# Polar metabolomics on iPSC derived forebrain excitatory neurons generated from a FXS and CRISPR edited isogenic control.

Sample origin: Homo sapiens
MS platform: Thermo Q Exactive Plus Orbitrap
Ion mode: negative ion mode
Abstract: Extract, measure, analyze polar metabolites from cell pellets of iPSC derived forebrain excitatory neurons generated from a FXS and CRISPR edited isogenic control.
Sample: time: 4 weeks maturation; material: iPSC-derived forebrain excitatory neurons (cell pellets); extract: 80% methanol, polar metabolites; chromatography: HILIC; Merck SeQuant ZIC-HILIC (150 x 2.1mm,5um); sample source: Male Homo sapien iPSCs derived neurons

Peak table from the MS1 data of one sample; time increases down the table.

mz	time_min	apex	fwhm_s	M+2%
562.521	1.95	1.4e5	10	-
744.556	1.95	1.1e5	36	-
872.600	1.95	1.0e5	7	-
283.229	1.95	1.0e5	13	-
285.222	1.95	6.7e4	9	-
367.286	1.95	3.9e4	13	-
319.229	1.95	3.7e4	11	-
646.615	1.96	1.4e5	16	-
550.521	1.96	1.4e5	10	-
419.258	1.96	5.4e4	21	-
299.223	1.96	5.2e4	11	-
544.447	1.96	5.0e4	10	-
334.312	1.96	4.4e4	6	-
355.285	1.96	3.8e4	6	-
303.233	1.97	2.2e5	16	-
716.525	1.97	2.2e5	13	-
286.215	1.97	2.0e5	11	-
844.571	1.97	1.5e5	14	-
388.156	1.97	1.4e5	10	-
671.466	1.97	1.3e5	17	-
243.116	1.97	9.0e4	7	-
287.106	1.97	8.9e4	10	-
295.228	1.97	8.6e4	18	-
305.249	1.97	7.7e4	14	-
279.233	1.98	1.9e5	16	-
305.189	1.98	1.7e5	10	-
282.252	1.98	1.5e5	16	-
321.220	1.98	1.4e5	11	-
307.204	1.98	1.3e5	8	-
307.192	1.98	1.2e5	10	-
275.165	1.98	1.1e5	9	-
600.509	1.98	6.5e4	10	-
285.243	1.98	6.2e4	5	-
308.296	1.98	6.1e4	10	-
449.151	1.98	4.7e4	6	-
539.524	1.98	4.6e4	10	-
353.270	1.98	4.1e4	6	-
151.061	2.00	1.4e5	10	-
153.030	2.00	1.4e5	6	-
848.602	2.00	1.3e5	23	-
